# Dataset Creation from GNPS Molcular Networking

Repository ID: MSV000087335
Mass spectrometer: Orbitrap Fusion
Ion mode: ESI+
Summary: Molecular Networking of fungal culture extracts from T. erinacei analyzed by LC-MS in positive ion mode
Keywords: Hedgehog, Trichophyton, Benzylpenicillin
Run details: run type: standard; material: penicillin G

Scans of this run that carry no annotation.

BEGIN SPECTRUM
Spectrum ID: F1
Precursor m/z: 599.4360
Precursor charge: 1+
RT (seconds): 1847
245.2361=38%  263.2131=53%  317.2241=40%  319.2680=80%  337.2561=67%  507.4290=37%
525.4141=61%  526.4710=31%  543.4291=100%  581.5021=16%
END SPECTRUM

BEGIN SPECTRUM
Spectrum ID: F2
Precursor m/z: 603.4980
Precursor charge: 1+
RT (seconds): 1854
245.1710=33%  263.1691=63%  264.1530=23%  267.2480=37%  319.3071=59%  320.2790=12%
339.2891=12%  341.3811=100%  529.5140=23%  546.5010=28%
END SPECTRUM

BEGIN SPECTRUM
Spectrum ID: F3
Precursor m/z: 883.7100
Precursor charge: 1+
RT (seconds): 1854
525.3970=10%  526.5771=5%  543.4781=10%  599.4341=100%  600.4310=21%  601.5851=15%
603.4670=8%  757.6960=5%  865.7180=30%  866.6470=9%
END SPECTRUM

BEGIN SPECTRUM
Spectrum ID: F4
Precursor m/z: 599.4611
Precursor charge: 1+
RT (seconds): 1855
245.2291=26%  263.2200=68%  317.1821=36%  337.3071=54%  507.4281=27%  525.4761=64%
526.3160=35%  543.5031=100%  544.4841=28%  581.5081=26%
END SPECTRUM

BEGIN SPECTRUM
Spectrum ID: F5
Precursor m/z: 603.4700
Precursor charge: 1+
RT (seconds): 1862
177.2311=21%  245.1701=40%  263.3061=79%  265.2390=22%  267.1960=45%  319.2491=87%
320.2451=23%  339.2140=28%  341.2750=100%  529.4271=26%
END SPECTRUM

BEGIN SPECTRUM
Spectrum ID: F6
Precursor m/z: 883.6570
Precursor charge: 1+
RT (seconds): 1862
525.4221=12%  526.3300=5%  543.4091=5%  599.4871=100%  600.4850=18%  601.4790=15%
603.4211=7%  771.6641=7%  865.7631=23%  866.5991=10%
END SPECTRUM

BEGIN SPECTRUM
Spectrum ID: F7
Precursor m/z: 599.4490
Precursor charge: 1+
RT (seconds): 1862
245.1851=21%  263.2851=49%  317.2161=32%  319.3061=52%  337.3430=49%  525.4061=72%
526.5400=24%  543.4061=100%  544.4930=42%  581.4611=35%
END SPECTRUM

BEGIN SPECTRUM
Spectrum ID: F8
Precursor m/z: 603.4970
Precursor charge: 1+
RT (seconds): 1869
245.3011=47%  263.2141=100%  265.2310=58%  267.3351=46%  319.2131=91%  320.1981=26%
335.3600=29%  339.2331=25%  341.2831=93%  529.4080=24%
END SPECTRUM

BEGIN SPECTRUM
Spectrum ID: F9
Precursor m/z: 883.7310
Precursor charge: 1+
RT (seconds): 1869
525.4631=13%  543.5410=9%  599.4081=100%  600.4380=27%  601.4301=18%  603.5010=8%
615.4561=6%  771.6531=7%  865.6570=28%  866.7170=10%
END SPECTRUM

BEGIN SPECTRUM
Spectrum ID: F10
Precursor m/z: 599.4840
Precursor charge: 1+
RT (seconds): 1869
245.1950=34%  263.2391=76%  319.3391=64%  337.2620=67%  339.2600=32%  507.4290=43%
525.4470=79%  526.4750=37%  543.4180=100%  544.4230=45%
END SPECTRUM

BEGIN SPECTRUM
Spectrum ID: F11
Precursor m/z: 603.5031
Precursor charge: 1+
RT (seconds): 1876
245.1620=32%  263.2180=100%  265.2590=52%  266.2201=21%  267.2921=33%  317.2391=27%
319.3201=89%  339.2310=21%  341.2841=95%  529.4880=30%
END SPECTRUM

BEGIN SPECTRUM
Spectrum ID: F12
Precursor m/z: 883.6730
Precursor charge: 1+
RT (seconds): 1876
525.4211=14%  543.4230=10%  599.4501=100%  600.4050=25%  601.4521=17%  603.4490=9%
771.6210=5%  785.6810=6%  865.6860=26%  866.6741=12%
END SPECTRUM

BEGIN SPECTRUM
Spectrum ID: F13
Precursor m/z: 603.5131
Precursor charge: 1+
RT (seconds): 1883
245.0291=53%  263.2700=75%  264.3081=20%  265.1261=30%  267.2061=31%  319.1971=76%
320.1851=33%  341.3241=100%  529.5411=51%  546.6360=37%
END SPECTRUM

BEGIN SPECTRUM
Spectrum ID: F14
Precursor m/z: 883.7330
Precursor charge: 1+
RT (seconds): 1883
525.3541=14%  543.3860=11%  544.7870=6%  599.4570=100%  600.4431=38%  601.4780=21%
604.4960=7%  757.6080=6%  865.6221=24%  866.7231=10%
END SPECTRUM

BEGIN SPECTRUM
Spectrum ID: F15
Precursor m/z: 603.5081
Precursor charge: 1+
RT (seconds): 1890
245.2421=22%  247.1641=20%  263.2501=100%  264.0831=29%  265.2501=42%  266.1290=26%
267.3000=34%  319.2411=33%  341.3091=49%  529.7451=31%
END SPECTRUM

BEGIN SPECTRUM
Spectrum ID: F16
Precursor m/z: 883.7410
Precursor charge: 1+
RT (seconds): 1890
525.4710=8%  543.4350=7%  599.4471=100%  600.4750=28%  601.5021=16%  602.4781=5%
603.5511=7%  771.5260=7%  865.6810=28%  866.7250=10%
END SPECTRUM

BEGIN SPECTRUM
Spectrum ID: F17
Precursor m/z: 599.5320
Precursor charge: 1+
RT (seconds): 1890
245.1571=30%  263.2160=50%  317.2231=46%  319.2241=75%  337.2160=52%  339.1991=27%
525.4120=76%  526.4850=29%  543.4490=100%  544.3661=49%
END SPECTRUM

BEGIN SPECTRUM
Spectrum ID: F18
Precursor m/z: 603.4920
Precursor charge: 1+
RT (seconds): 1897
245.2020=40%  249.2530=25%  263.2471=100%  265.2111=68%  267.2490=32%  319.2790=92%
325.3370=29%  339.1971=30%  341.3321=97%  529.4460=55%
END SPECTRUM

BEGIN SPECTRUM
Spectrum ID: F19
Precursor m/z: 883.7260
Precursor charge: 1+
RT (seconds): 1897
525.4670=11%  543.4651=12%  581.4590=7%  599.4540=100%  600.4550=28%  601.4781=18%
603.4850=9%  785.5441=5%  865.6851=29%  866.6920=16%
END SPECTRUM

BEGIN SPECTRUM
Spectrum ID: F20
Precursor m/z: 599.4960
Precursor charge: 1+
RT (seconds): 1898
245.2080=43%  263.1871=71%  317.2591=35%  319.1890=56%  337.2350=75%  525.4391=77%
526.5240=23%  543.4161=100%  544.5231=31%  581.4980=35%
END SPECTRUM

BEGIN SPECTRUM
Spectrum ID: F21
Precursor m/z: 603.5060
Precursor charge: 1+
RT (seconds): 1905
245.2431=37%  263.3251=100%  265.2800=33%  267.2220=32%  319.2220=82%  320.2421=21%
339.2550=26%  341.2171=71%  342.1501=32%  529.4980=28%
END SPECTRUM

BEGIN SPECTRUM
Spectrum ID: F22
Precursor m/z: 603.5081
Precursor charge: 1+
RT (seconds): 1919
245.2151=43%  247.2361=22%  263.2461=100%  265.1620=56%  267.2610=58%  319.2270=70%
335.2560=23%  339.3190=30%  341.2821=84%  529.5140=28%
END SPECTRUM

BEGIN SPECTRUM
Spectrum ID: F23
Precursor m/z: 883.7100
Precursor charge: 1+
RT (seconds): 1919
341.2420=7%  525.5161=8%  543.3801=9%  599.4261=100%  600.4061=25%  601.4540=16%
603.4980=8%  771.5840=6%  865.6080=25%  866.6641=10%
END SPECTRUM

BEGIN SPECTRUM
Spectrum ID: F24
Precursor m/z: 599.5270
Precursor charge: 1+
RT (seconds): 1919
263.2711=72%  317.3300=38%  319.2820=68%  337.2650=54%  339.2910=19%  525.3230=49%
526.3231=30%  543.4031=100%  544.4230=52%  581.4431=24%
END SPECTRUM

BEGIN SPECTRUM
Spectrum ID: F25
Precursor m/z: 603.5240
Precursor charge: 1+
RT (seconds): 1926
245.1841=46%  263.2401=100%  265.2310=43%  267.1651=27%  319.2581=99%  339.3381=37%
341.2970=94%  342.1681=22%  528.4750=24%  529.4041=40%
END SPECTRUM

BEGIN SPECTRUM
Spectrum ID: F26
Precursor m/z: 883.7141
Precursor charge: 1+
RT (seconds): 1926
525.4700=13%  526.3331=6%  543.4971=11%  599.4421=100%  600.5001=30%  601.4890=22%
603.4551=9%  615.4691=8%  865.6650=27%  866.6631=12%
END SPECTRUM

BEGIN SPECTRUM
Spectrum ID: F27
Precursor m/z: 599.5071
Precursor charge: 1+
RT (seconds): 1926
245.2170=50%  263.2180=85%  317.1811=31%  319.2990=43%  337.2910=62%  339.3091=31%
507.4051=33%  525.4531=85%  543.4410=100%  581.4460=35%
END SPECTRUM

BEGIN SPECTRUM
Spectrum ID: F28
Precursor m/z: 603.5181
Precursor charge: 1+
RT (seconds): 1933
245.2841=81%  263.2101=73%  265.2031=85%  267.2580=40%  319.2580=100%  320.2610=40%
339.3000=42%  341.2520=100%  529.5400=28%  546.5580=37%
END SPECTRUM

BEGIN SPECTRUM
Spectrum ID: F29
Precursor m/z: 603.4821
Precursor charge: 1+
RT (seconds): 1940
245.1970=52%  263.2491=100%  265.2440=42%  267.2671=53%  319.2491=76%  320.1951=19%
339.3611=20%  341.3541=74%  342.2431=30%  529.7581=46%
END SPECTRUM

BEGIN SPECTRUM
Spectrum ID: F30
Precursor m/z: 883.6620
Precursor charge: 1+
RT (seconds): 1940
525.4581=9%  527.5161=6%  543.3951=6%  599.4410=100%  600.4791=16%  601.5361=18%
603.4540=7%  617.4520=6%  865.7480=22%  866.7070=9%
END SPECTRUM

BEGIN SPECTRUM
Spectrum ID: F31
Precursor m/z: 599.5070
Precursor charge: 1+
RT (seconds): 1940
245.2141=36%  263.1790=52%  317.2681=39%  319.2391=61%  337.2580=38%  339.2360=35%
525.4200=68%  526.3850=21%  543.4291=100%  544.4100=31%
END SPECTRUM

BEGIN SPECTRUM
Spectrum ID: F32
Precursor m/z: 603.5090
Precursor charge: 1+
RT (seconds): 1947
245.1401=43%  263.2171=81%  264.2661=15%  265.2130=60%  266.0171=17%  267.1511=30%
319.2480=100%  320.1981=26%  339.2380=46%  341.2371=68%
END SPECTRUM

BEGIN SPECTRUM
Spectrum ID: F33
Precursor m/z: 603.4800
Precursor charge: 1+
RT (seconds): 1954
245.2701=51%  247.1601=23%  263.2471=99%  265.2440=69%  267.1511=30%  319.2930=96%
339.2751=29%  341.3081=100%  529.4661=36%  546.4930=22%
END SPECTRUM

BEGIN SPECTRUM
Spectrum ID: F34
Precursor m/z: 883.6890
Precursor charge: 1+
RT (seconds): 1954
525.4641=14%  543.4200=11%  599.4681=100%  600.4890=22%  601.4720=18%  603.5931=7%
785.5790=7%  799.5600=6%  865.6711=23%  866.7010=8%
END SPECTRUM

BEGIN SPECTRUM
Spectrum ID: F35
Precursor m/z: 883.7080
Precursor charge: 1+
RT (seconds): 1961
341.2791=6%  525.4410=10%  543.4401=10%  599.4921=100%  600.4510=28%  601.4581=23%
603.4570=7%  771.6351=9%  865.6790=28%  866.6560=13%
END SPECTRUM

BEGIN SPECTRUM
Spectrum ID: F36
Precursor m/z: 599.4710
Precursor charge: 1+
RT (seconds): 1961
245.2801=30%  263.2870=57%  317.1990=25%  319.2071=56%  337.2281=48%  339.2971=27%
507.4560=20%  525.4521=55%  543.3950=100%  544.4570=38%
END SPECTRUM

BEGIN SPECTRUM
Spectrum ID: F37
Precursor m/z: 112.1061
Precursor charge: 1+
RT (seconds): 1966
57.9481=7%  68.9520=2%  71.0491=20%  83.0611=12%  85.0481=100%
END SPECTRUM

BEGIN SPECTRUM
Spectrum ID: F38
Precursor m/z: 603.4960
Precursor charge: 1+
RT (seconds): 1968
245.3061=43%  263.2281=88%  265.2101=68%  267.2381=38%  319.2700=78%  335.3961=17%
339.3051=32%  341.3011=100%  511.3061=18%  529.4280=32%
END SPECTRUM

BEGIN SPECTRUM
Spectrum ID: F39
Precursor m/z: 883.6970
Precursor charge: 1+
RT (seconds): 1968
341.3320=5%  525.4271=8%  543.4470=9%  545.4540=5%  599.4830=100%  600.5070=19%
601.5050=13%  603.5931=7%  865.6750=19%  866.6790=8%
END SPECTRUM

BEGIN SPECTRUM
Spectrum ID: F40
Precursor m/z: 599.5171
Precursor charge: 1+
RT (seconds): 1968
245.2600=29%  263.2881=39%  319.1960=54%  337.2971=72%  339.2320=29%  431.1161=20%
507.5471=33%  525.4451=54%  543.6011=100%  544.4980=28%
END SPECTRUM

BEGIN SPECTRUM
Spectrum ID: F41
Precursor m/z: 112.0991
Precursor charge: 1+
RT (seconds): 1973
58.0151=6%  69.0690=1%  71.0051=21%  83.0571=11%  85.0571=100%
END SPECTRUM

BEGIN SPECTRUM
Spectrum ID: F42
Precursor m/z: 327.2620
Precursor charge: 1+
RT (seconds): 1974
127.1681=100%  128.1130=12%
END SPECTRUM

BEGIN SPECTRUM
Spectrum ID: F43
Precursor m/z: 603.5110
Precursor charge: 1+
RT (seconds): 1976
247.1740=31%  263.2610=91%  265.2541=85%  266.3241=38%  267.3051=33%  319.2060=100%
320.1761=34%  339.1860=29%  341.2810=72%  528.3931=38%
END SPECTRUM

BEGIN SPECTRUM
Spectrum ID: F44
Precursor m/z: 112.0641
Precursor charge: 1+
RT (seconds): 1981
58.0141=5%  68.9561=2%  70.9861=19%  82.9991=10%  85.0731=100%
END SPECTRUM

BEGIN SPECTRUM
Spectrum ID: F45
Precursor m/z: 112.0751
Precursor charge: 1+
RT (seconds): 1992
58.0121=8%  69.0731=2%  70.9981=18%  83.0471=11%  85.0131=100%
END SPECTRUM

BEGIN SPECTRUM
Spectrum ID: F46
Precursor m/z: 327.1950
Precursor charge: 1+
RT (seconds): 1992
109.1180=12%  127.1051=100%  128.0620=10%
END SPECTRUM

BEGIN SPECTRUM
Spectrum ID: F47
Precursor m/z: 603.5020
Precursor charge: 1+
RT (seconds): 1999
245.2070=32%  263.2541=83%  264.1780=25%  265.2220=72%  267.2081=45%  319.2551=95%
320.1781=24%  341.3170=100%  342.3290=24%  529.4611=33%
END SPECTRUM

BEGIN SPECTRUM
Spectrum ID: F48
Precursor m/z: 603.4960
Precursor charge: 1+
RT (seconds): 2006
245.2201=51%  247.1810=21%  263.2391=92%  264.2251=39%  265.2350=60%  267.1260=24%
319.2490=98%  341.2950=100%  342.3161=23%  529.4531=52%
END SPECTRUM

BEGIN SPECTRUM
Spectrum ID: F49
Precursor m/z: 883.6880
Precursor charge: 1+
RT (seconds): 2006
341.2811=7%  525.3470=8%  543.4550=15%  599.4790=100%  600.4670=22%  601.4650=19%
603.5721=6%  771.5851=6%  865.7191=21%  866.6840=8%
END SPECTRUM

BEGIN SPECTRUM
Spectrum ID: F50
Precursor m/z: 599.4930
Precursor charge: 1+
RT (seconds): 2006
245.2230=29%  263.2440=39%  317.3841=35%  319.3040=64%  337.2440=65%  507.4391=31%
525.3890=80%  526.3660=36%  543.4310=100%  544.3721=44%
END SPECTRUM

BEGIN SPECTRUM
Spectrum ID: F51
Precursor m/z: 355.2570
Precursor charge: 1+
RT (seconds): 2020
110.1100=1%  127.0941=83%  128.0541=4%  137.1261=11%  138.1381=2%  155.1621=100%
156.0980=9%  173.1751=1%  243.9910=1%  350.9460=1%
END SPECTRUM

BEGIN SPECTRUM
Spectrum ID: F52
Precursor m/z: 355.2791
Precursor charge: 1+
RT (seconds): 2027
109.1321=11%  127.1071=80%  128.1701=4%  137.1171=10%  155.1111=100%  156.0751=7%
201.2171=2%  229.1311=1%
END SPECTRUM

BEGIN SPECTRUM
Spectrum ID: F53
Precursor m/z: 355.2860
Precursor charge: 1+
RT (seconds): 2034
109.1201=8%  110.0391=1%  127.1521=71%  128.0651=5%  137.0950=11%  155.0451=100%
155.9491=7%
END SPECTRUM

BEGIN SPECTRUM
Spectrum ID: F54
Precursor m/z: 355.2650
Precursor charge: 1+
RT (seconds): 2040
109.1281=9%  127.1011=75%  128.1341=2%  144.9681=1%  155.1650=100%  156.1030=5%
173.1760=1%
END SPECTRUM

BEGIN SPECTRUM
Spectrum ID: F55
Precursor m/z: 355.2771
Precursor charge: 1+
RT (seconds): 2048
109.1241=12%  127.1241=71%  128.0741=5%  137.0991=8%  155.1191=100%  156.0931=6%
END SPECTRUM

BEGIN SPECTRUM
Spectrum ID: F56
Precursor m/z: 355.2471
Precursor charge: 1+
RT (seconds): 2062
109.1410=13%  127.0871=68%  128.0481=3%  137.0800=10%  153.9431=2%  155.1601=100%
156.1740=5%
END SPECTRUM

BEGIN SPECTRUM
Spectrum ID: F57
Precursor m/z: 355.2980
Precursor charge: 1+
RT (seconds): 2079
109.1181=8%  127.1241=79%  137.0911=10%  155.1501=100%  156.0291=6%  183.0540=1%
END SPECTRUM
